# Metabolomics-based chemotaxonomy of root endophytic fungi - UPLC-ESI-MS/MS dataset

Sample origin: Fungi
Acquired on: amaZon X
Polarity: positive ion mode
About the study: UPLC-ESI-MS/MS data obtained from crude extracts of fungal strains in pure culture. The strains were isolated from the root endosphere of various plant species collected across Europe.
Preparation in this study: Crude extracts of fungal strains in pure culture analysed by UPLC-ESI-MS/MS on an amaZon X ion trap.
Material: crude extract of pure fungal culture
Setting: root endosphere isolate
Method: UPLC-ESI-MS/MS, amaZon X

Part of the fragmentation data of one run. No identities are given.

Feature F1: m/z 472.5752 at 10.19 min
198.1365 (193), 199.0577 (42), 216.1191 (999), 217.1252 (106), 282.2349 (98), 300.2057 (78), 436.4208 (50), 453.2350 (71), 454.3841 (424), 455.3006 (196), 456.3152 (46)

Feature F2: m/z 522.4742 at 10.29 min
184.0319 (999), 185.0280 (56), 504.2959 (814), 505.3293 (202)

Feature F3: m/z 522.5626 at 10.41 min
184.0487 (999), 185.0819 (52), 267.1691 (113), 315.0516 (62), 391.2914 (97), 395.2723 (49), 409.2639 (57), 487.2581 (42), 504.2853 (708), 505.2517 (266), 506.2440 (60)

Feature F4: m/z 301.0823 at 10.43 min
145.1154 (64), 149.0846 (67), 173.0531 (65), 187.0221 (76), 188.9167 (113), 220.9904 (42), 245.0056 (999), 246.1157 (45), 270.1467 (44), 281.1780 (153), 282.3234 (252), 282.9960 (80), 283.2750 (157)

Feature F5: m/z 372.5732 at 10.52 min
116.1215 (800), 117.0406 (80), 265.2798 (43), 282.2967 (381), 283.3356 (81), 300.2542 (999), 301.3223 (339), 336.2873 (102), 354.3343 (346), 355.2537 (101)

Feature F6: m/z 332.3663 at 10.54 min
240.2402 (999), 241.2900 (106), 277.0934 (46), 285.0997 (46), 295.2571 (99), 313.1828 (272)

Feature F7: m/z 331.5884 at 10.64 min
161.1340 (58), 187.1674 (49), 189.1605 (152), 191.1139 (87), 203.1382 (62), 221.1410 (64), 235.1700 (54), 239.1707 (48), 253.1255 (57), 267.1557 (62), 277.1494 (76), 295.1700 (753), 296.2157 (127), 313.1808 (999), 314.1823 (229)

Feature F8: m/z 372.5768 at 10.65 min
116.1320 (818), 117.0867 (128), 139.1155 (65), 146.9282 (71), 151.0568 (67), 244.1782 (62), 265.3349 (68), 268.2967 (340), 269.2261 (101), 282.2699 (478), 283.1859 (634), 284.1734 (86), 300.3126 (999), 317.3296 (83), 327.1004 (82), 335.2855 (70), 336.1560 (84), 336.3434 (92), 337.1835 (117), 353.2487 (390), 354.3793 (509), 355.2421 (93)

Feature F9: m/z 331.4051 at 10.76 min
189.1577 (96), 191.1389 (107), 295.1730 (387), 296.1710 (99), 313.1943 (999), 314.1591 (236)

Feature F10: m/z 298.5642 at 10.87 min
105.1157 (196), 129.0838 (65), 149.1157 (293), 189.0219 (188), 193.1468 (132), 201.0039 (445), 215.2088 (120), 225.2398 (83), 237.2094 (351), 240.9896 (77), 251.1152 (64), 253.9271 (120), 255.0213 (102), 257.0201 (81), 261.1969 (87), 270.2721 (137), 271.0218 (198), 279.1258 (999), 281.2095 (153), 282.0845 (179), 296.8655 (264)

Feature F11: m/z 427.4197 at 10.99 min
267.1404 (69), 271.1893 (69), 283.1115 (130), 284.1180 (108), 285.1840 (143), 287.0645 (64), 301.0907 (132), 303.0135 (59), 309.2319 (102), 325.2656 (78), 339.1245 (117), 341.2456 (56), 381.3055 (100), 383.1835 (92), 389.2120 (80), 390.1403 (56), 391.2435 (91), 392.3212 (62), 407.2669 (150), 408.2926 (299), 409.2714 (999), 410.2411 (323)

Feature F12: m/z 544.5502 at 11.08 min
175.1259 (112), 251.1154 (52), 269.1542 (68), 377.3081 (999), 378.2245 (227), 378.3570 (43), 393.2751 (170), 394.2712 (63), 411.2955 (225), 510.1756 (48), 526.3797 (97), 529.2534 (44)

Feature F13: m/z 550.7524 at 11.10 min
236.0914 (232), 273.1083 (74), 287.0535 (66), 294.0794 (139), 299.1051 (63), 343.1305 (190), 349.0993 (63), 351.1689 (59), 368.1033 (59), 393.1758 (195), 409.2094 (56), 421.3009 (57), 425.2824 (56), 465.2331 (93), 487.1453 (79), 514.1675 (61), 515.1846 (118), 531.1825 (192), 532.2577 (158), 533.2185 (999), 534.2325 (237), 542.3740 (67)

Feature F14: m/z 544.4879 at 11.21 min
175.1219 (115), 272.0714 (88), 329.1754 (116), 377.3512 (999), 378.2585 (117), 393.3025 (205), 398.3573 (64), 411.2514 (128), 415.1301 (73), 433.1714 (72), 464.1815 (107), 470.2575 (83), 498.0770 (59), 499.1958 (135), 508.3697 (78), 509.1618 (61), 511.2445 (89), 516.1658 (119), 524.4020 (63), 525.2734 (214), 526.2771 (246), 527.2446 (252)

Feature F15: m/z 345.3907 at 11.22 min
109.1064 (60), 147.0707 (66), 189.1235 (153), 191.1255 (130), 201.1751 (73), 203.1114 (70), 235.1611 (138), 237.1027 (95), 251.2147 (66), 253.0619 (62), 267.1956 (86), 271.1898 (101), 277.1666 (174), 285.2374 (83), 295.1622 (887), 296.1897 (188), 299.1516 (57), 309.2121 (70), 313.1857 (504), 314.1871 (111), 327.2258 (999), 328.2240 (218)

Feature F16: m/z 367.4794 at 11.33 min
121.0123 (41), 176.9937 (999), 254.9622 (46), 321.2732 (195), 334.9579 (63), 339.2950 (61), 348.2086 (67), 349.2225 (224), 350.2105 (64)

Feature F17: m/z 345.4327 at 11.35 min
149.1226 (88), 177.1743 (87), 179.1282 (64), 185.1353 (73), 187.1174 (89), 189.2002 (77), 201.1057 (75), 202.9907 (85), 215.0151 (66), 252.9891 (103), 267.0691 (113), 277.1465 (208), 289.1474 (112), 291.0223 (96), 295.2356 (245), 296.2131 (177), 309.1406 (140), 313.2145 (308), 314.2291 (87), 326.3653 (95), 327.1626 (999), 328.1935 (194)

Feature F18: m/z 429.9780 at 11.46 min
309.2445 (98), 311.3104 (999), 312.3033 (215), 321.2295 (43), 371.1905 (49), 392.2542 (43), 393.2602 (65), 410.2640 (216), 411.2949 (353), 412.2467 (165)

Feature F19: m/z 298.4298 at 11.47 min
109.1049 (507), 156.9594 (465), 168.8966 (219), 183.9904 (684), 186.2073 (606), 203.0219 (431), 207.2404 (254), 217.0210 (217), 227.7718 (189), 238.2402 (239), 239.1781 (216), 252.2095 (202), 261.1779 (498), 262.2096 (293), 268.3034 (378), 269.2013 (782), 273.8528 (185), 275.9908 (227), 278.1837 (465), 279.2362 (999), 280.1254 (257), 281.1381 (169)

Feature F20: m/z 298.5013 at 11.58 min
112.9801 (364), 121.0844 (999), 153.0528 (540), 159.1783 (278), 160.9908 (338), 199.0152 (310), 210.9589 (238), 222.9905 (347), 227.0840 (428), 233.0219 (277), 245.0532 (287), 251.0530 (701), 253.0840 (278), 255.1472 (366), 261.1207 (599), 269.2407 (488), 270.3305 (256), 278.9919 (533), 279.1638 (817), 280.3032 (538), 281.2012 (894), 284.2405 (450)

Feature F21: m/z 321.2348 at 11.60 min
109.1049 (97), 123.0803 (198), 133.1370 (72), 145.0844 (83), 159.1057 (75), 161.0626 (71), 167.1163 (104), 177.0580 (124), 179.0993 (999), 180.0893 (179), 187.1591 (84), 205.1251 (133), 247.1274 (88), 251.1653 (98), 253.0949 (85), 257.1991 (83), 261.1222 (160), 265.1275 (847), 266.1815 (123), 301.1857 (152), 303.1982 (833), 304.1977 (151)

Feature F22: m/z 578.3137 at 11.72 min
532.3546 (999), 533.3149 (341), 534.3294 (75), 550.2771 (129), 551.3336 (272), 552.3162 (115), 560.2738 (53), 561.2780 (58)

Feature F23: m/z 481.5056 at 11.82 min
283.1110 (65), 355.1809 (999), 356.1844 (210), 383.2432 (99), 462.2325 (67), 463.2267 (124), 464.3477 (47), 465.2422 (123)

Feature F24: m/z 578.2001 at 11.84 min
270.9985 (127), 377.1082 (238), 378.0710 (69), 395.0930 (206), 396.1183 (68), 405.2192 (73), 409.2840 (232), 413.1045 (568), 434.2916 (90), 435.1242 (80), 456.2954 (141), 461.1686 (999), 462.1328 (276), 532.3308 (579), 533.2445 (230), 551.3523 (178), 552.2592 (72), 558.3710 (83), 559.1665 (186), 560.2470 (184), 561.2592 (127), 576.3918 (344)

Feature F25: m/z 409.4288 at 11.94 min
173.0912 (75), 199.1400 (56), 207.0898 (69), 213.1142 (51), 225.1412 (51), 239.1134 (43), 249.1408 (52), 265.1241 (79), 267.1509 (999), 268.1388 (470), 269.0986 (79), 283.1153 (45), 307.1481 (81), 321.1404 (49), 390.2135 (49), 391.2281 (246), 392.2826 (54)

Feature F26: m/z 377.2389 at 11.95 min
155.0085 (134), 157.1232 (177), 171.0768 (143), 183.1131 (186), 195.0553 (189), 209.2123 (212), 211.1261 (143), 223.1160 (275), 237.0705 (156), 249.1057 (778), 250.1372 (219), 251.1505 (999), 252.0852 (132), 253.1892 (283), 269.1901 (177), 279.1805 (121), 293.1749 (899), 294.1968 (125), 305.1693 (211), 307.1736 (206), 348.2609 (298), 357.1995 (127)

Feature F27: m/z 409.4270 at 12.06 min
171.0389 (139), 173.0959 (135), 185.1010 (77), 187.0993 (61), 211.1814 (63), 225.1360 (69), 237.1308 (87), 249.1238 (83), 251.1675 (58), 265.1313 (325), 266.1257 (72), 267.1646 (348), 268.1703 (87), 283.1782 (120), 285.1386 (109), 295.1718 (74), 303.1607 (57), 321.1967 (160), 363.2696 (109), 373.2335 (85), 391.2700 (999), 392.2691 (221)

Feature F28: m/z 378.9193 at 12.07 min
135.1372 (112), 145.1390 (329), 157.1091 (137), 159.1186 (250), 171.1193 (140), 185.1555 (243), 187.1461 (137), 197.0838 (135), 199.1376 (292), 213.1374 (186), 215.1621 (129), 225.1449 (218), 239.1496 (200), 253.1417 (999), 255.2280 (170), 267.1961 (167), 281.2216 (247), 283.2779 (157), 293.1975 (168), 295.2288 (867), 309.2184 (896), 323.2141 (172)

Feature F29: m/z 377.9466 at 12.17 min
142.0840 (107), 149.1880 (87), 157.0929 (593), 158.0845 (114), 159.1289 (729), 160.0942 (135), 171.0982 (999), 172.1076 (136), 173.1432 (110), 183.1243 (135), 185.1142 (214), 197.0998 (342), 209.1001 (93), 211.1270 (182), 223.0941 (227), 237.0890 (102), 251.1020 (305), 252.1575 (104), 253.1534 (484), 293.1951 (201), 294.1833 (92), 307.2368 (85)

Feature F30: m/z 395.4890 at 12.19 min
199.1504 (59), 237.1291 (63), 241.1661 (87), 251.1685 (256), 253.2004 (115), 269.2003 (377), 270.1516 (83), 271.1883 (123), 283.2318 (66), 293.2178 (365), 294.2376 (99), 297.1890 (61), 307.2263 (197), 308.2408 (57), 311.1956 (999), 312.2335 (178), 325.2178 (117), 326.2120 (55), 335.2189 (76), 337.2341 (52), 377.2849 (926), 378.2871 (247)

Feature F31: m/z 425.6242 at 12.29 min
189.0628 (149), 193.1230 (44), 231.0993 (145), 337.1675 (46), 343.1858 (44), 379.3067 (56), 389.1811 (45), 397.2336 (94), 407.2601 (999), 408.2402 (333), 409.2582 (59)

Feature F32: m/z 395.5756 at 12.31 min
223.1469 (51), 241.1121 (51), 251.1186 (99), 253.2418 (86), 265.1865 (45), 269.1775 (231), 271.1478 (85), 293.2094 (253), 297.1589 (79), 307.2232 (129), 311.1970 (781), 312.2189 (53), 325.2422 (211), 335.2206 (109), 353.2640 (56), 377.2820 (999), 378.2590 (94)

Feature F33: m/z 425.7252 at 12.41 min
189.0246 (54), 191.0892 (53), 193.0550 (42), 215.1543 (57), 231.1113 (128), 257.1962 (57), 285.1591 (230), 301.1385 (142), 327.1786 (55), 337.2511 (48), 341.1940 (43), 361.2968 (54), 379.3028 (68), 381.2367 (64), 389.2236 (93), 397.2141 (76), 406.3427 (83), 407.2399 (999), 408.2451 (233), 409.2693 (164)

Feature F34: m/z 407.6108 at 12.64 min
173.1704 (139), 189.0652 (82), 199.0855 (122), 211.1258 (96), 225.1002 (105), 237.0922 (96), 239.1628 (66), 263.1288 (999), 264.0819 (413), 265.1501 (676), 266.1464 (139), 277.0181 (63), 281.0719 (131), 282.0173 (61), 283.1761 (197), 284.1841 (103), 297.1006 (64), 305.1827 (84), 319.1662 (188), 389.2450 (410), 390.2285 (119), 391.2889 (188)

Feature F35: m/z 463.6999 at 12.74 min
275.1070 (103), 338.2246 (47), 355.2000 (320), 356.2751 (86), 445.2457 (103), 447.2582 (999)

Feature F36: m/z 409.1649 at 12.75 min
161.1666 (198), 169.1003 (169), 171.1136 (199), 173.1074 (135), 201.1129 (192), 209.1325 (152), 211.1467 (207), 213.1492 (134), 215.0988 (126), 227.1122 (164), 229.1618 (999), 230.1412 (178), 231.1463 (132), 267.1933 (352), 283.1039 (204), 285.1975 (182), 321.1664 (141), 339.2006 (449), 340.1968 (131), 351.2532 (147), 391.2929 (644), 392.3459 (138)

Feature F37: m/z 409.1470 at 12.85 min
213.0640 (193), 229.0561 (296), 231.1728 (214), 243.0946 (999), 257.1582 (797), 263.0709 (190), 265.1149 (186), 267.1149 (246), 281.1144 (379), 283.1411 (540), 284.1348 (350), 285.1346 (313), 295.1298 (323), 296.1304 (210), 309.1628 (187), 323.1768 (296), 337.1943 (299), 351.1983 (360), 363.2441 (195), 389.2273 (662), 390.3257 (268), 391.2164 (411)

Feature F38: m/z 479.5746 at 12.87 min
283.1295 (75), 319.0951 (100), 339.0716 (83), 355.1893 (612), 404.8349 (83), 409.1348 (91), 415.2363 (213), 416.2492 (101), 417.2683 (91), 433.2151 (292), 434.2958 (259), 435.2772 (309), 443.2649 (593), 444.1731 (210), 445.2260 (76), 447.2430 (79), 451.1410 (80), 460.2860 (86), 461.2277 (999), 462.2104 (649), 463.1806 (263), 470.2415 (93)

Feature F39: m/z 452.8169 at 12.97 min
184.1695 (56), 310.3244 (122), 311.3607 (53), 312.3593 (999), 313.3309 (199)

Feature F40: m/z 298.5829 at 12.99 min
109.0215 (456), 157.0218 (438), 173.1117 (654), 184.0530 (542), 202.9591 (395), 205.1157 (498), 213.0141 (667), 216.8969 (719), 223.1203 (801), 227.1473 (585), 237.1156 (999), 241.0629 (628), 242.0074 (533), 253.0844 (392), 255.2287 (435), 262.9912 (391), 268.2718 (604), 269.9908 (391), 279.2050 (805), 280.1780 (518), 281.0547 (685), 282.3079 (445)

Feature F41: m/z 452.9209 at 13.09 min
172.1983 (55), 295.0943 (86), 309.1689 (384), 310.3870 (105), 311.0782 (53), 312.3841 (999), 323.2490 (65), 325.1348 (309), 408.3018 (47), 410.2350 (112), 411.1837 (415), 413.2375 (358), 431.6958 (119), 432.1027 (56), 432.4170 (110), 432.7313 (84), 433.0627 (128), 433.4549 (56), 433.9376 (84), 435.2932 (58), 436.1581 (59), 450.3394 (49)

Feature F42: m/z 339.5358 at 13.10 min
143.1424 (49), 163.2022 (50), 165.1436 (44), 177.1501 (45), 185.1405 (86), 213.1188 (87), 227.1369 (58), 255.1651 (80), 269.1129 (81), 303.3016 (341), 304.3422 (75), 321.2867 (999), 322.3115 (124)

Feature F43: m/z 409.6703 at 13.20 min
125.1383 (812), 183.1410 (141), 193.1408 (186), 213.0888 (209), 215.0234 (174), 223.0730 (112), 225.1161 (196), 249.1288 (539), 265.1125 (576), 266.1945 (181), 267.1369 (999), 268.1400 (210), 269.0482 (120), 279.1526 (359), 295.2384 (105), 303.1895 (178), 321.1406 (338), 322.1779 (100), 373.2455 (198), 391.2523 (528), 392.3175 (148), 393.2685 (677)

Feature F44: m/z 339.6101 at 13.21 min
111.1270 (134), 121.0844 (99), 151.1373 (109), 155.1421 (103), 186.1852 (134), 191.2087 (178), 199.0519 (245), 208.1470 (101), 213.1153 (116), 215.2406 (112), 227.1494 (107), 265.2482 (289), 269.2343 (228), 276.2409 (204), 296.2376 (126), 297.0529 (103), 303.3039 (999), 310.8971 (111), 320.1703 (144), 321.2406 (772), 322.1891 (133), 323.2627 (148)

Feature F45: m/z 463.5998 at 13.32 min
131.0214 (45), 226.0970 (62), 335.2221 (51), 351.1292 (55), 355.1898 (999), 356.2103 (150), 357.1293 (166), 405.3328 (82), 419.3508 (97), 421.6511 (44), 429.3354 (42), 433.2405 (59), 437.8810 (45), 444.1557 (42), 444.4748 (62), 445.2722 (880), 446.2679 (327), 447.2698 (162)

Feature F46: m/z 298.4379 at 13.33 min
105.0218 (605), 133.1155 (255), 134.9924 (341), 154.9274 (343), 159.0908 (696), 160.9595 (363), 173.1245 (681), 197.0914 (403), 198.9963 (286), 210.0920 (999), 211.0917 (924), 213.2405 (356), 224.0417 (243), 225.1921 (435), 227.1466 (241), 229.1779 (324), 237.2164 (441), 241.1373 (532), 255.2732 (501), 269.0572 (482), 281.0818 (609), 296.0616 (508)

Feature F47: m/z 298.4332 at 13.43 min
130.0531 (512), 131.1237 (397), 135.0679 (797), 145.1315 (454), 159.1630 (728), 169.1778 (523), 174.0531 (999), 183.0480 (844), 201.2189 (419), 209.0531 (774), 210.1696 (928), 225.0216 (484), 235.0846 (508), 236.2092 (380), 237.0899 (628), 239.1378 (515), 241.1467 (663), 253.0593 (821), 255.2094 (410), 267.1473 (555), 278.2819 (360), 283.0214 (350)

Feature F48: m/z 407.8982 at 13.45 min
189.0693 (360), 201.0765 (322), 225.1333 (179), 255.1130 (238), 265.1829 (279), 267.0811 (245), 281.1416 (962), 282.1258 (274), 283.1504 (740), 284.1424 (255), 297.1205 (204), 303.2698 (199), 311.1788 (216), 323.2065 (271), 337.1192 (389), 351.2326 (403), 363.2845 (347), 365.2307 (332), 389.2506 (999), 390.1826 (175), 391.2419 (260), 392.2762 (196)

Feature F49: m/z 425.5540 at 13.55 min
185.1057 (58), 215.1329 (77), 255.1332 (90), 256.2147 (84), 257.1660 (72), 269.1825 (58), 283.1439 (210), 299.0725 (89), 301.1680 (95), 302.2203 (119), 325.1619 (59), 337.1548 (126), 355.1941 (69), 379.2442 (129), 380.2454 (64), 381.3352 (63), 391.2227 (111), 397.2758 (171), 406.2252 (83), 407.2343 (999), 408.2572 (553), 409.2657 (256)

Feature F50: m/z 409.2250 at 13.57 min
173.1160 (84), 199.1057 (160), 203.1820 (108), 225.0894 (284), 229.1572 (119), 239.0857 (142), 247.1290 (140), 263.1157 (76), 265.1374 (161), 267.1378 (132), 281.1673 (121), 284.1646 (174), 285.1411 (121), 305.1611 (130), 319.1282 (136), 323.1847 (79), 337.1887 (93), 371.2241 (334), 372.2509 (82), 389.2245 (999), 390.2249 (238), 391.2610 (210)

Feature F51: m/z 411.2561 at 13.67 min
173.0818 (151), 175.0754 (103), 191.0608 (300), 229.1465 (262), 241.1655 (204), 251.1118 (173), 266.1159 (106), 267.1666 (193), 269.1752 (536), 283.1555 (134), 285.1624 (427), 286.0402 (102), 287.1765 (165), 309.1694 (99), 341.2406 (118), 353.2845 (999), 354.2032 (291), 373.2215 (146), 383.2886 (91), 391.3096 (293), 392.2192 (264), 393.2984 (403)

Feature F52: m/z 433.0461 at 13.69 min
211.0532 (532), 227.9594 (689), 247.2059 (268), 253.2094 (269), 258.2404 (236), 261.9954 (213), 278.0613 (300), 283.0237 (382), 292.1424 (252), 307.1159 (228), 331.2405 (216), 336.3967 (196), 374.3967 (279), 387.1780 (458), 389.1470 (230), 407.1780 (253), 413.2917 (528), 414.2093 (999), 415.1606 (987), 416.0515 (581), 416.3672 (906), 418.1110 (292)

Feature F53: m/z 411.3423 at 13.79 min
173.1055 (248), 191.0761 (228), 243.0824 (328), 245.1525 (255), 249.1569 (205), 259.1317 (254), 265.1080 (214), 267.1522 (661), 269.2047 (273), 271.1794 (218), 283.1784 (408), 284.1490 (700), 285.1579 (999), 287.1907 (326), 313.1939 (204), 325.2394 (266), 339.1952 (233), 341.2599 (213), 353.2335 (502), 391.2214 (746), 392.2608 (315), 393.2425 (377)

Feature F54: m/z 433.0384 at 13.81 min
169.1366 (50), 193.1780 (45), 224.1406 (59), 269.2585 (80), 270.2022 (46), 311.3588 (57), 312.2660 (227), 314.1421 (44), 315.1781 (90), 373.2413 (48), 375.2565 (72), 383.4594 (56), 387.1639 (86), 391.2703 (78), 394.3811 (65), 395.3824 (225), 396.2557 (45), 403.0530 (51), 413.3196 (999), 414.3204 (493), 415.2969 (183), 416.3153 (95)

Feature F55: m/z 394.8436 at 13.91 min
173.1219 (139), 211.0611 (98), 213.0854 (86), 225.1441 (92), 251.1701 (314), 253.1438 (90), 267.1348 (185), 268.1491 (999), 269.1543 (571), 270.1508 (89), 283.2282 (111), 293.1848 (275), 294.2016 (90), 307.2527 (143), 309.1753 (91), 311.2178 (519), 312.1639 (142), 325.1724 (97), 335.2085 (166), 375.3054 (83), 377.2869 (588), 378.2516 (127)

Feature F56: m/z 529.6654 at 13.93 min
309.0391 (313), 360.3677 (409), 388.9926 (262), 411.2685 (484), 452.1821 (260), 456.2495 (251), 465.1933 (248), 470.2537 (306), 471.2733 (790), 473.2439 (402), 483.1966 (999), 484.2735 (296), 485.1951 (641), 486.2974 (264), 487.2082 (363), 489.1371 (257), 497.3078 (316), 510.2705 (376), 511.1710 (624), 511.4104 (460), 512.2866 (793), 513.2100 (286)

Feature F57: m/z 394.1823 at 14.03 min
149.0378 (128), 173.0161 (294), 195.0265 (119), 199.1192 (148), 209.0829 (130), 211.1054 (162), 213.1067 (124), 227.1635 (139), 251.1626 (328), 265.1384 (126), 266.1917 (137), 267.1512 (400), 268.1440 (999), 269.1524 (559), 279.1180 (137), 293.1500 (269), 307.1694 (142), 311.1974 (626), 335.2047 (213), 375.2668 (890), 376.2822 (171), 377.2915 (676)

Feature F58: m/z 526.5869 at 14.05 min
270.2585 (999), 271.2805 (181), 282.2847 (72), 300.2448 (211), 508.6148 (70)

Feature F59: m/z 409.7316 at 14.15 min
133.1042 (117), 147.0445 (82), 189.1130 (119), 211.0736 (78), 251.1122 (87), 257.1434 (74), 267.1589 (224), 269.1261 (215), 283.1158 (204), 284.0957 (231), 285.1289 (999), 286.1956 (166), 287.1982 (132), 339.1801 (322), 340.2570 (76), 341.1904 (100), 351.2690 (84), 353.2624 (183), 363.2148 (90), 391.2611 (421), 392.2617 (147), 393.2635 (232)

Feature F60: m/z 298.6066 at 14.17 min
101.9590 (601), 141.0030 (429), 142.0825 (401), 147.1799 (370), 154.0844 (999), 170.9904 (546), 185.1473 (622), 195.0220 (203), 199.0844 (944), 224.2384 (193), 224.8652 (322), 240.2408 (672), 243.9901 (266), 251.8648 (256), 253.0428 (858), 263.1499 (742), 279.1780 (341), 283.1152 (268)

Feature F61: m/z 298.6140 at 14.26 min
133.0844 (157), 161.2097 (390), 184.7986 (53), 191.2095 (127), 194.9907 (338), 196.9078 (999), 199.1764 (101), 210.0842 (169), 234.9279 (283), 262.1768 (114), 269.2719 (432), 270.3344 (210), 279.1785 (559)

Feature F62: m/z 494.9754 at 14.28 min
239.1145 (79), 249.0076 (90), 270.3245 (999), 283.1485 (184), 298.2679 (144), 323.1013 (90), 355.1875 (111), 379.3103 (83), 384.3249 (78), 435.2458 (85), 448.1942 (105), 449.2715 (138), 453.3059 (90), 464.2290 (86), 466.2199 (101), 475.0937 (75), 475.3564 (138), 476.2255 (114), 477.2979 (272), 478.3350 (161), 479.1000 (88), 479.3818 (110)

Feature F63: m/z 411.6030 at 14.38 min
173.0558 (42), 251.1365 (46), 267.1852 (63), 268.2004 (91), 269.1779 (206), 283.1813 (54), 309.1715 (55), 335.2665 (60), 375.2984 (44), 393.2689 (999), 394.2702 (205)
